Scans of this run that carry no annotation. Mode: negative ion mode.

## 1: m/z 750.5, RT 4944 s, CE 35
'691.5': 100
'690.7': 28

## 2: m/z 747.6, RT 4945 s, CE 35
'688.6': 100
'687.7': 19

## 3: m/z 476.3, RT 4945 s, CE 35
'279.2': 100

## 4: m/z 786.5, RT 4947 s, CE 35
'699.4': 100
'437.4': 4
'419.3': 14
'417.4': 4
'415.3': 4
'283.4': 6

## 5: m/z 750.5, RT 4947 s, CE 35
'691.6': 100
'690.7': 56

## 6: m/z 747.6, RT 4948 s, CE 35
'688.6': 100
'687.9': 21

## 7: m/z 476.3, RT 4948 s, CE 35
'279.2': 100

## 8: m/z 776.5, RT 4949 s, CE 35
'716.4': 100

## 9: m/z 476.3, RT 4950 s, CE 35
'279.3': 100

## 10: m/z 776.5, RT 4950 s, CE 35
'717.5': 100
'716.4': 19
'687.6': 4

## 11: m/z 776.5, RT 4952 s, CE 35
'716.4': 100
'688.5': 4

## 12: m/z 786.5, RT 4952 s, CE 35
'700.5': 56
'699.5': 100
'437.3': 6
'420.4': 5
'419.4': 16
'417.3': 6
'283.3': 6

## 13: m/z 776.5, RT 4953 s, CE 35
'717.5': 100
'716.5': 16
'687.6': 4

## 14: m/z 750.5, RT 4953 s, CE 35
'692.6': 100
'691.7': 28

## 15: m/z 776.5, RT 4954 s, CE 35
'716.5': 100
'715.8': 8

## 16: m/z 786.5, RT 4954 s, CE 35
'700.4': 63
'699.5': 100
'437.3': 5
'420.4': 5
'419.4': 17
'417.3': 5
'283.3': 6

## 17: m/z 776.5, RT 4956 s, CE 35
'717.5': 100
'716.5': 51
'687.7': 7

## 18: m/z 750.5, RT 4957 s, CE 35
'690.5': 100
'689.7': 50

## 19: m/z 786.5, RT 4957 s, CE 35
'700.5': 68
'699.4': 100
'437.4': 4
'420.3': 5
'419.3': 17
'417.4': 7
'415.3': 6
'283.4': 7

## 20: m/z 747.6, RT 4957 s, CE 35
'689.6': 100
'689.0': 46
'688.0': 4

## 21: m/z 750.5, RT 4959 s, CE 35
'690.5': 100
'689.7': 40

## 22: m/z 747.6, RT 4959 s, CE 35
'689.6': 100

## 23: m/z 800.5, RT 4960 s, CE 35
'740.5': 100

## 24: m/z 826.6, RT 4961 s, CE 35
'766.5': 100

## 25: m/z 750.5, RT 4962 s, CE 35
'690.5': 100
'689.8': 58

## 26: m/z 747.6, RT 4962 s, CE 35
'689.7': 100
'688.6': 13

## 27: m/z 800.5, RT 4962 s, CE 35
'740.5': 100
'713.6': 9

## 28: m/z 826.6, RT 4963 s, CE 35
'766.5': 100

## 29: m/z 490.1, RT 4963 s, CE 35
'454.1': 100
'279.3': 7

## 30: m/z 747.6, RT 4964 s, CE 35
'687.6': 100

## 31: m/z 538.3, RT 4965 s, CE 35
'478.3': 100

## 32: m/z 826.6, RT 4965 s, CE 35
'766.4': 100

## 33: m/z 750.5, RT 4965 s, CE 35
'692.6': 100
'691.8': 20

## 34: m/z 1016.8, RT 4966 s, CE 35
'956.9': 7
'690.5': 100
'688.8': 10
'564.2': 5
'311.2': 38

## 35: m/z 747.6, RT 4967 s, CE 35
'687.6': 100

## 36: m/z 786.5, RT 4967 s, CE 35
'699.4': 100
'419.3': 16
'417.3': 5
'283.4': 5

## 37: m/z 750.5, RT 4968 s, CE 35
'691.4': 100
'690.5': 49

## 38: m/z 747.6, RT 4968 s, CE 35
'688.6': 100
'687.7': 15

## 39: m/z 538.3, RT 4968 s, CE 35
'478.3': 100

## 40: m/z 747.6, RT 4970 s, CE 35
'687.6': 100

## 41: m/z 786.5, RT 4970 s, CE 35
'699.4': 100
'419.3': 14
'283.4': 6

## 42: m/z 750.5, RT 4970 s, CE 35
'691.5': 100
'690.5': 29
'689.9': 4

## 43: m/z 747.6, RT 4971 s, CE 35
'688.5': 100

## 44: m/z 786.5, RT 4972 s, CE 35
'699.5': 100
'419.4': 15
'417.4': 6
'415.3': 5
'283.3': 8

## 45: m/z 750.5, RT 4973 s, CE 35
'691.5': 100
'690.5': 83

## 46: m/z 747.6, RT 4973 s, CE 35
'688.7': 100
'688.0': 26

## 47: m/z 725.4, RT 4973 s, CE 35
'679.2': 100
'397.3': 5

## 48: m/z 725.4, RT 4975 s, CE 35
'679.2': 100
'397.2': 6

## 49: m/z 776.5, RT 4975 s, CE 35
'716.5': 100

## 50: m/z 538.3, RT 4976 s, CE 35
'478.3': 100

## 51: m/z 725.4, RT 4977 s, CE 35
'679.2': 100
'397.2': 6

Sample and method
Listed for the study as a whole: food metagenome, blank sample
Acquired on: LTQ-FT (Thermo Fisher Scientific)
This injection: organism: food metagenome; food: Bread
Study: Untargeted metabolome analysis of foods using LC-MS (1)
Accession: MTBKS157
